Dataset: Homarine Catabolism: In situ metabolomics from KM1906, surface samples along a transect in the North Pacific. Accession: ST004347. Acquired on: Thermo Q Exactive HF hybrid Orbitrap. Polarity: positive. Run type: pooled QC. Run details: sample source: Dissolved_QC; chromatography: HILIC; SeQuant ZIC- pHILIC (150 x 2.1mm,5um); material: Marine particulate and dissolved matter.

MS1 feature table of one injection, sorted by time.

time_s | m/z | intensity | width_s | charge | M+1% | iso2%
722 | 124.041 | 2.2e4 | 37 | - | - | -
722 | 302.882 | 1.7e4 | 13 | - | - | -
723 | 162.985 | 3.5e4 | 155 | - | - | -
723 | 274.910 | 2.5e4 | 38 | - | - | -
723 | 480.863 | 1.9e4 | 29 | - | - | -
723 | 100.040 | 1.7e4 | 82 | - | - | -
724 | 84.045 | 3.3e4 | 16 | - | - | -
724 | 375.888 | 3.3e4 | 45 | - | - | -
724 | 192.024 | 3.2e4 | 13 | - | - | -
724 | 198.950 | 1.8e4 | 46 | - | - | -
724 | 258.917 | 1.6e4 | 29 | - | - | -
725 | 179.011 | 2.1e4 | 55 | - | - | -
725 | 143.011 | 1.9e4 | 170 | - | - | -
725 | 142.948 | 1.9e4 | 43 | - | - | -
725 | 202.934 | 1.7e4 | 43 | - | - | -
725 | 214.006 | 1.6e4 | 11 | - | - | -
725 | 102.055 | 1.5e4 | 15 | - | - | -
725 | 143.107 | 1.4e4 | 47 | - | - | -
726 | 130.050 | 4.4e4 | 14 | - | - | -
726 | 140.021 | 3.0e4 | 184 | - | - | -
726 | 120.973 | 2.8e4 | 47 | - | - | -
726 | 374.854 | 2.1e4 | 42 | - | - | -
726 | 452.881 | 2.0e4 | 24 | - | - | -
726 | 318.896 | 2.0e4 | 155 | - | - | -
726 | 473.898 | 1.9e4 | 69 | - | - | -
726 | 360.324 | 1.7e4 | 35 | - | - | -
726 | 98.061 | 1.5e4 | 6 | - | - | -
727 | 125.038 | 3.0e4 | 112 | - | - | -
727 | 402.885 | 2.9e4 | 36 | - | - | -
727 | 246.099 | 2.0e4 | 10 | - | - | -
727 | 140.038 | 1.6e4 | 43 | - | - | -
728 | 477.870 | 1.9e4 | 35 | - | - | -
728 | 212.986 | 1.7e4 | 22 | - | - | -
728 | 304.937 | 1.7e4 | 45 | - | - | -
728 | 212.165 | 1.6e4 | 21 | - | - | -
729 | 186.944 | 2.8e4 | 45 | - | - | -
729 | 314.887 | 2.4e4 | 78 | - | - | -
729 | 183.975 | 2.2e4 | 25 | - | - | -
729 | 298.910 | 2.0e4 | 43 | - | - | -
729 | 360.852 | 1.9e4 | 47 | - | - | -
729 | 476.892 | 1.7e4 | 14 | - | - | -
729 | 168.029 | 1.5e4 | 11 | - | - | -
729 | 275.928 | 5.7e4 | 121 | - | - | -
729 | 422.870 | 2.4e4 | 53 | - | - | -
729 | 296.918 | 2.0e4 | 13 | - | - | -
729 | 148.112 | 1.7e4 | 11 | - | - | -
730 | 96.958 | 8.7e4 | 84 | - | - | -
730 | 315.921 | 5.2e4 | 50 | - | - | -
730 | 399.891 | 4.9e4 | 50 | - | - | -
730 | 274.894 | 4.4e4 | 46 | - | - | -
730 | 198.085 | 2.8e4 | 16 | - | - | -
730 | 299.943 | 2.2e4 | 30 | - | - | -
730 | 171.960 | 1.8e4 | 46 | - | - | -
731 | 116.107 | 8.7e4 | 135 | - | - | -
731 | 234.918 | 7.4e4 | 52 | - | - | -
731 | 176.103 | 5.2e4 | 17 | - | - | -
731 | 159.077 | 3.0e4 | 14 | - | - | -
731 | 313.984 | 1.9e4 | 35 | - | - | -
731 | 106.053 | 1.8e4 | 15 | - | - | -
732 | 162.053 | 2.7e4 | 11 | - | - | -
732 | 322.867 | 2.0e4 | 80 | - | - | -
732 | 304.900 | 1.9e4 | 46 | - | - | -
732 | 457.880 | 1.5e4 | 30 | - | - | -
733 | 129.957 | 2.1e4 | 45 | - | - | -
734 | 212.033 | 1.6e4 | 28 | - | - | -
735 | 268.894 | 3.5e4 | 34 | - | - | -
735 | 98.061 | 1.7e4 | 10 | - | - | -
735 | 89.060 | 1.5e4 | 29 | - | - | -
736 | 122.007 | 4.7e4 | 54 | - | - | -
736 | 268.250 | 3.4e4 | 101 | - | - | -
736 | 178.009 | 3.4e4 | 16 | - | - | -
736 | 124.041 | 2.2e4 | 12 | - | - | -
736 | 107.061 | 1.6e4 | 22 | - | - | -
737 | 210.040 | 2.1e4 | 14 | - | - | -
737 | 204.931 | 1.7e4 | 22 | - | - | -
737 | 126.953 | 1.7e4 | 13 | - | - | -
739 | 157.029 | 4.1e4 | 236 | - | - | -
739 | 188.128 | 1.5e4 | 15 | - | - | -
740 | 134.045 | 4.3e4 | 17 | - | - | -
740 | 111.040 | 1.9e4 | 9 | - | - | -
742 | 353.936 | 1.8e4 | 87 | - | - | -
742 | 206.103 | 1.6e4 | 12 | - | - | -
743 | 357.099 | 1.6e4 | 6 | - | - | -
744 | 60.058 | 5.4e4 | 92 | - | - | -
744 | 189.060 | 3.4e4 | 19 | - | - | -
744 | 415.102 | 1.8e4 | 13 | - | - | -
744 | 165.068 | 1.7e4 | 45 | - | - | -
744 | 178.123 | 1.6e4 | 18 | - | - | -
745 | 433.104 | 7.4e4 | 15 | - | - | -
745 | 418.160 | 3.5e4 | 14 | - | - | -
745 | 629.093 | 3.4e4 | 13 | - | - | -
745 | 462.124 | 3.1e4 | 16 | - | - | -
745 | 505.093 | 1.9e4 | 13 | - | - | -
745 | 459.095 | 1.8e4 | 10 | - | - | -
745 | 755.044 | 1.7e4 | 17 | - | - | -
745 | 210.197 | 1.7e4 | 13 | - | - | -
745 | 151.097 | 1.6e4 | 9 | - | - | -
745 | 183.102 | 1.5e4 | 22 | - | - | -
746 | 398.125 | 4.7e4 | 15 | - | - | -
746 | 495.116 | 3.4e4 | 13 | - | - | -
746 | 460.125 | 3.4e4 | 15 | - | - | -
746 | 212.212 | 1.8e4 | 47 | - | - | -
746 | 99.075 | 1.7e4 | 10 | - | - | -
746 | 142.038 | 1.7e4 | 14 | - | - | -
746 | 356.280 | 1.6e4 | 23 | - | - | -
747 | 545.111 | 4.4e4 | 12 | - | - | -
747 | 815.285 | 2.3e4 | 11 | - | - | -
747 | 433.134 | 2.0e4 | 8 | - | - | -
748 | 89.042 | 2.5e4 | 17 | - | - | -
748 | 455.086 | 2.1e4 | 15 | - | - | -
748 | 170.154 | 1.5e4 | 23 | - | - | -
748 | 482.107 | 1.5e4 | 13 | - | - | -
748 | 400.222 | 5.7e4 | 13 | - | - | -
748 | 374.137 | 1.8e4 | 11 | - | - | -
748 | 373.196 | 1.7e4 | 9 | - | - | -
749 | 730.300 | 5.3e4 | 10 | - | - | -
749 | 375.139 | 4.1e4 | 15 | - | - | -
749 | 477.105 | 3.2e4 | 11 | - | - | -
749 | 417.126 | 2.8e4 | 11 | - | - | -
749 | 649.109 | 2.6e4 | 17 | - | - | -
749 | 455.124 | 2.5e4 | 16 | - | - | -
749 | 481.121 | 2.0e4 | 13 | - | - | -
749 | 127.087 | 2.0e4 | 63 | - | - | -
749 | 435.105 | 1.8e4 | 16 | - | - | -
749 | 288.290 | 1.7e4 | 60 | - | - | -
749 | 238.108 | 1.7e4 | 13 | - | - | -
750 | 588.234 | 5.5e4 | 12 | - | - | -
750 | 726.348 | 4.5e4 | 11 | - | - | -
750 | 392.117 | 2.1e4 | 11 | - | - | -
750 | 105.034 | 1.6e4 | 77 | - | - | -
750 | 314.147 | 1.6e4 | 16 | - | - | -
750 | 747.269 | 1.5e4 | 8 | - | - | -
750 | 753.284 | 1.5e4 | 6 | - | - | -
751 | 543.163 | 5.3e4 | 11 | - | - | -
751 | 374.195 | 4.3e4 | 15 | - | - | -
751 | 337.153 | 4.0e4 | 14 | - | - | -
751 | 77.039 | 2.7e4 | 43 | - | - | -
751 | 537.145 | 2.6e4 | 8 | - | - | -
751 | 370.184 | 2.1e4 | 11 | - | - | -
751 | 92.071 | 2.1e4 | 29 | - | - | -
751 | 161.129 | 2.0e4 | 123 | - | - | -
751 | 235.081 | 1.8e4 | 12 | - | - | -
751 | 751.073 | 1.7e4 | 12 | - | - | -
751 | 227.539 | 1.6e4 | 31 | - | - | -
751 | 673.096 | 1.5e4 | 7 | - | - | -
752 | 227.082 | 1.9e4 | 14 | - | - | -
752 | 112.095 | 1.6e4 | 66 | - | - | -
752 | 289.249 | 1.5e4 | 8 | - | - | -
753 | 515.163 | 4.3e4 | 10 | - | - | -
753 | 140.126 | 1.5e4 | 32 | - | - | -
754 | 520.176 | 1.9e4 | 8 | - | - | -
754 | 151.097 | 1.5e4 | 22 | - | - | -
755 | 202.033 | 4.1e4 | 14 | - | - | -
755 | 226.048 | 3.3e4 | 13 | - | - | -
755 | 355.021 | 2.0e4 | 7 | - | - | -
755 | 381.298 | 1.5e4 | 31 | - | - | -
756 | 228.998 | 7.3e4 | 16 | - | - | -
756 | 243.060 | 6.9e4 | 14 | - | - | -
756 | 549.170 | 4.6e4 | 9 | - | - | -
756 | 333.039 | 4.5e4 | 9 | - | - | -
756 | 260.056 | 3.5e4 | 12 | - | - | -
756 | 346.067 | 2.3e4 | 9 | - | - | -
756 | 544.214 | 2.1e4 | 9 | - | - | -
756 | 390.031 | 1.6e4 | 6 | - | - | -
756 | 115.076 | 1.6e4 | 30 | - | - | -
757 | 311.057 | 5.9e4 | 10 | - | - | -
757 | 265.041 | 5.2e4 | 14 | - | - | -
757 | 571.152 | 4.4e4 | 9 | - | - | -
757 | 216.096 | 4.0e4 | 8 | - | - | -
757 | 208.050 | 2.5e4 | 11 | - | - | -
757 | 191.128 | 1.5e4 | 69 | - | - | -
758 | 224.015 | 4.1e4 | 14 | - | - | -
758 | 593.133 | 2.0e4 | 8 | - | - | -
759 | 264.007 | 4.3e4 | 17 | - | - | -
759 | 162.998 | 2.3e4 | 11 | - | - | -
759 | 136.062 | 1.6e4 | 49 | - | - | -
760 | 242.025 | 2.2e4 | 14 | - | - | -
760 | 361.028 | 2.1e4 | 9 | - | - | -
760 | 176.067 | 2.0e4 | 13 | - | - | -
761 | 329.979 | 2.4e4 | 14 | - | - | -
761 | 383.011 | 2.4e4 | 9 | - | - | -
761 | 204.979 | 2.0e4 | 15 | - | - | -
761 | 184.980 | 1.5e4 | 14 | - | - | -
761 | 212.165 | 1.5e4 | 74 | - | - | -
763 | 293.031 | 2.8e4 | 13 | - | - | -
763 | 236.039 | 2.8e4 | 13 | - | - | -
763 | 232.969 | 2.2e4 | 12 | - | - | -
763 | 172.097 | 1.6e4 | 92 | - | - | -
763 | 494.935 | 1.6e4 | 6 | - | - | -
763 | 278.969 | 3.2e4 | 13 | - | - | -
763 | 273.986 | 2.5e4 | 12 | - | - | -
763 | 126.019 | 1.5e4 | 9 | - | - | -
763 | 572.912 | 1.5e4 | 13 | - | - | -
764 | 190.057 | 4.6e4 | 16 | - | - | -
764 | 258.021 | 4.2e4 | 13 | - | - | -
764 | 215.989 | 3.4e4 | 12 | - | - | -
764 | 175.027 | 2.4e4 | 16 | - | - | -
764 | 218.991 | 1.8e4 | 11 | - | - | -
765 | 172.024 | 3.6e4 | 15 | - | - | -
765 | 197.009 | 2.4e4 | 16 | - | - | -
765 | 280.003 | 2.1e4 | 16 | - | - | -
765 | 174.034 | 1.9e4 | 12 | - | - | -
766 | 274.894 | 3.0e4 | 53 | - | - | -
766 | 252.004 | 2.0e4 | 12 | - | - | -
766 | 139.112 | 1.6e4 | 66 | - | - | -
766 | 360.181 | 1.5e4 | 109 | - | - | -
767 | 396.395 | 1.6e4 | 43 | - | - | -
768 | 304.937 | 1.9e4 | 95 | - | - | -
769 | 353.906 | 3.0e4 | 45 | - | - | -
769 | 89.060 | 1.7e4 | 17 | - | - | -
769 | 278.995 | 1.5e4 | 64 | - | - | -
770 | 473.898 | 2.3e4 | 90 | - | - | -
770 | 212.056 | 2.0e4 | 14 | - | - | -
770 | 318.897 | 1.6e4 | 42 | - | - | -
771 | 280.900 | 3.1e4 | 53 | - | - | -
771 | 438.829 | 1.9e4 | 20 | - | - | -
772 | 279.903 | 2.6e4 | 74 | - | - | -
772 | 294.877 | 1.6e4 | 12 | - | - | -
773 | 256.166 | 1.6e4 | 55 | - | - | -
774 | 204.033 | 1.5e4 | 9 | - | - | -
775 | 356.881 | 7.9e4 | 70 | - | - | -
775 | 300.885 | 7.0e4 | 76 | - | - | -
775 | 240.919 | 6.3e4 | 73 | - | - | -
775 | 315.921 | 4.9e4 | 71 | - | - | -
775 | 378.863 | 3.5e4 | 49 | - | - | -
775 | 299.943 | 1.9e4 | 32 | - | - | -
775 | 380.859 | 1.9e4 | 54 | - | - | -
775 | 480.862 | 1.8e4 | 23 | - | - | -
775 | 93.070 | 1.5e4 | 24 | - | - | -
776 | 93.045 | 2.2e4 | 56 | - | - | -
776 | 314.887 | 1.7e4 | 72 | - | - | -
776 | 153.077 | 1.7e4 | 181 | - | - | -
776 | 111.081 | 1.6e4 | 53 | - | - | -
777 | 440.907 | 2.3e4 | 96 | - | - | -
777 | 300.977 | 2.2e4 | 41 | - | - | -
777 | 198.950 | 1.7e4 | 65 | - | - | -
778 | 458.914 | 1.5e4 | 26 | - | - | -
778 | 298.910 | 1.5e4 | 39 | - | - | -
779 | 274.910 | 3.0e4 | 69 | - | - | -
779 | 106.972 | 2.3e4 | 151 | - | - | -
779 | 76.076 | 2.0e4 | 38 | - | - | -
779 | 181.012 | 2.0e4 | 36 | - | - | -
779 | 620.781 | 1.7e4 | 59 | - | - | -
779 | 477.869 | 1.6e4 | 76 | - | - | -
781 | 393.958 | 1.7e4 | 19 | - | - | -
782 | 186.953 | 1.6e4 | 36 | - | - | -
782 | 338.870 | 2.8e4 | 71 | - | - | -
782 | 357.880 | 1.8e4 | 33 | - | - | -
783 | 476.891 | 2.2e4 | 27 | - | - | -
785 | 316.955 | 2.1e4 | 53 | - | - | -
785 | 171.960 | 1.8e4 | 79 | - | - | -
785 | 107.061 | 1.6e4 | 23 | - | - | -
785 | 144.081 | 1.6e4 | 44 | - | - | -
786 | 478.866 | 7.2e4 | 77 | - | - | -
786 | 86.097 | 2.6e4 | 7 | - | - | -
786 | 97.051 | 2.2e4 | 14 | - | - | -
786 | 178.123 | 1.8e4 | 30 | - | - | -
786 | 383.877 | 1.6e4 | 68 | - | - | -
786 | 70.041 | 1.6e4 | 26 | - | - | -
786 | 374.854 | 1.5e4 | 9 | - | - | -
786 | 106.066 | 1.5e4 | 17 | - | - | -
787 | 203.956 | 8.3e4 | 82 | - | - | -
787 | 96.056 | 4.5e4 | 9 | - | - | -
787 | 275.928 | 4.0e4 | 59 | - | - | -
787 | 186.185 | 1.9e4 | 139 | - | - | -
787 | 358.877 | 1.7e4 | 51 | - | - | -
788 | 85.052 | 3.5e4 | 17 | - | - | -
788 | 124.042 | 2.0e4 | 23 | - | - | -
788 | 183.102 | 1.5e4 | 12 | - | - | -
789 | 375.888 | 2.0e4 | 66 | - | - | -
789 | 136.062 | 1.5e4 | 41 | - | - | -
789 | 218.896 | 1.5e4 | 61 | - | - | -
790 | 470.938 | 1.5e4 | 26 | - | - | -
791 | 202.934 | 2.4e4 | 45 | - | - | -
791 | 77.039 | 2.3e4 | 15 | - | - | -
791 | 354.939 | 1.7e4 | 7 | - | - | -
791 | 301.885 | 1.5e4 | 37 | - | - | -
793 | 129.957 | 2.1e4 | 78 | - | - | -
793 | 416.848 | 2.0e4 | 70 | - | - | -
793 | 127.087 | 1.6e4 | 26 | - | - | -
794 | 479.864 | 2.6e4 | 75 | - | - | -
794 | 219.936 | 1.6e4 | 14 | - | - | -
794 | 480.861 | 1.6e4 | 43 | - | - | -
795 | 268.894 | 4.5e4 | 74 | - | - | -
795 | 404.859 | 1.8e4 | 70 | - | - | -
795 | 178.993 | 1.7e4 | 17 | - | - | -
795 | 128.107 | 1.5e4 | 43 | - | - | -
796 | 191.988 | 3.0e4 | 13 | - | - | -
796 | 322.867 | 1.7e4 | 47 | - | - | -
796 | 314.147 | 1.5e4 | 16 | - | - | -
796 | 128.082 | 1.5e4 | 32 | - | - | -
798 | 148.112 | 1.8e4 | 71 | - | - | -
798 | 73.040 | 1.5e4 | 34 | - | - | -
799 | 124.041 | 2.0e4 | 21 | - | - | -
799 | 457.880 | 2.9e4 | 79 | - | - | -
799 | 170.154 | 1.5e4 | 35 | - | - | -
801 | 304.900 | 3.2e4 | 96 | - | - | -
801 | 398.913 | 2.6e4 | 79 | - | - | -
801 | 416.862 | 1.7e4 | 74 | - | - | -
801 | 151.097 | 1.5e4 | 44 | - | - | -
802 | 401.888 | 6.2e4 | 79 | - | - | -
802 | 120.973 | 3.1e4 | 92 | - | - | -
802 | 482.837 | 2.1e4 | 62 | - | - | -
802 | 227.540 | 1.8e4 | 61 | - | - | -
803 | 210.197 | 1.8e4 | 32 | - | - | -
803 | 213.160 | 1.5e4 | 33 | - | - | -
803 | 468.943 | 1.5e4 | 5 | - | - | -
804 | 212.033 | 1.6e4 | 18 | - | - | -
804 | 250.892 | 1.5e4 | 29 | - | - | -
806 | 502.881 | 2.1e4 | 66 | - | - | -
806 | 159.065 | 1.6e4 | 22 | - | - | -
807 | 78.956 | 3.7e4 | 99 | - | - | -
807 | 582.839 | 1.9e4 | 39 | - | - | -
807 | 458.914 | 1.5e4 | 33 | - | - | -
808 | 200.983 | 5.5e4 | 22 | - | - | -
808 | 230.175 | 1.5e4 | 28 | - | - | -
809 | 397.916 | 4.1e4 | 100 | - | - | -
809 | 357.973 | 1.5e4 | 24 | - | - | -
810 | 222.965 | 4.4e4 | 19 | - | - | -
810 | 360.852 | 1.5e4 | 9 | - | - | -
811 | 136.950 | 4.4e4 | 77 | - | - | -
811 | 321.914 | 2.4e4 | 54 | - | - | -
811 | 547.916 | 1.5e4 | 45 | - | - | -
812 | 556.843 | 2.4e4 | 56 | - | - | -
812 | 323.910 | 1.7e4 | 79 | - | - | -
812 | 367.958 | 1.6e4 | 12 | - | - | -
813 | 382.877 | 6.1e4 | 81 | - | - | -
813 | 218.009 | 2.2e4 | 17 | - | - | -
814 | 227.541 | 1.6e4 | 47 | - | - | -
815 | 107.061 | 1.7e4 | 31 | - | - | -
815 | 364.867 | 1.5e4 | 20 | - | - | -
816 | 402.885 | 3.8e4 | 74 | - | - | -
816 | 375.938 | 1.6e4 | 47 | - | - | -
816 | 212.936 | 1.5e4 | 69 | - | - | -
817 | 186.944 | 3.6e4 | 77 | - | - | -
817 | 399.891 | 6.1e4 | 76 | - | - | -
817 | 125.096 | 2.0e4 | 193 | - | - | -
817 | 179.011 | 1.9e4 | 75 | - | - | -
817 | 504.862 | 1.6e4 | 33 | - | - | -
818 | 469.939 | 4.9e4 | 101 | - | - | -
818 | 244.947 | 1.9e4 | 19 | - | - | -
818 | 217.950 | 1.8e4 | 30 | - | - | -
818 | 276.921 | 1.8e4 | 48 | - | - | -
819 | 186.912 | 2.0e4 | 52 | - | - | -
820 | 112.062 | 8.7e4 | 20 | - | - | -
820 | 244.933 | 2.3e4 | 62 | - | - | -
820 | 195.088 | 1.9e4 | 55 | - | - | -
820 | 117.139 | 1.5e4 | 13 | - | - | -
820 | 106.066 | 1.5e4 | 9 | - | - | -
821 | 128.082 | 1.6e4 | 37 | - | - | -
821 | 109.077 | 1.5e4 | 29 | - | - | -
822 | 274.937 | 1.5e4 | 9 | - | - | -
823 | 124.041 | 2.1e4 | 64 | - | - | -
823 | 344.892 | 2.0e4 | 63 | - | - | -
823 | 213.160 | 1.6e4 | 61 | - | - | -
823 | 353.936 | 1.5e4 | 40 | - | - | -
824 | 164.930 | 4.3e4 | 56 | - | - | -
824 | 296.918 | 2.4e4 | 44 | - | - | -
824 | 186.953 | 1.7e4 | 45 | - | - | -
824 | 560.814 | 1.5e4 | 11 | - | - | -
824 | 381.881 | 1.5e4 | 94 | - | - | -
825 | 208.128 | 2.0e4 | 150 | - | - | -
825 | 452.881 | 2.0e4 | 89 | - | - | -
826 | 220.926 | 6.2e4 | 61 | - | - | -
826 | 218.984 | 1.6e4 | 43 | - | - | -
826 | 105.034 | 1.6e4 | 65 | - | - | -
827 | 142.948 | 6.5e4 | 66 | - | - | -
827 | 422.870 | 5.0e4 | 71 | - | - | -
827 | 141.114 | 4.7e4 | 164 | - | - | -
827 | 395.920 | 3.6e4 | 99 | - | - | -
827 | 116.002 | 3.1e4 | 107 | - | - | -
827 | 358.202 | 1.8e4 | 29 | - | - | -
828 | 242.908 | 1.9e4 | 56 | - | - | -
828 | 124.043 | 1.6e4 | 11 | - | - | -
829 | 322.910 | 7.9e4 | 95 | - | - | -
829 | 298.903 | 2.1e4 | 65 | - | - | -
829 | 393.958 | 2.0e4 | 63 | - | - | -
829 | 380.896 | 1.9e4 | 37 | - | - | -
829 | 202.144 | 1.7e4 | 17 | - | - | -
829 | 165.068 | 1.6e4 | 73 | - | - | -
829 | 153.128 | 1.5e4 | 32 | - | - | -
830 | 289.249 | 1.5e4 | 19 | - | - | -
831 | 77.039 | 2.9e4 | 29 | - | - | -
832 | 522.873 | 1.6e4 | 29 | - | - | -
832 | 329.280 | 1.6e4 | 18 | - | - | -
833 | 98.061 | 1.6e4 | 97 | - | - | -
833 | 475.894 | 2.7e4 | 107 | - | - | -
833 | 88.088 | 1.5e4 | 77 | - | - | -
833 | 117.066 | 1.5e4 | 16 | - | - | -
833 | 375.887 | 1.5e4 | 6 | - | - | -
834 | 141.091 | 1.6e4 | 118 | - | - | -
834 | 436.342 | 1.5e4 | 14 | - | - | -
834 | 136.076 | 1.5e4 | 7 | - | - | -
835 | 362.929 | 1.8e4 | 91 | - | - | -
835 | 578.869 | 1.6e4 | 59 | - | - | -
836 | 183.102 | 1.5e4 | 13 | - | - | -
836 | 246.004 | 1.5e4 | 15 | - | - | -
837 | 602.882 | 3.1e4 | 18 | - | - | -
837 | 139.112 | 1.9e4 | 28 | - | - | -
837 | 382.131 | 1.6e4 | 17 | - | - | -
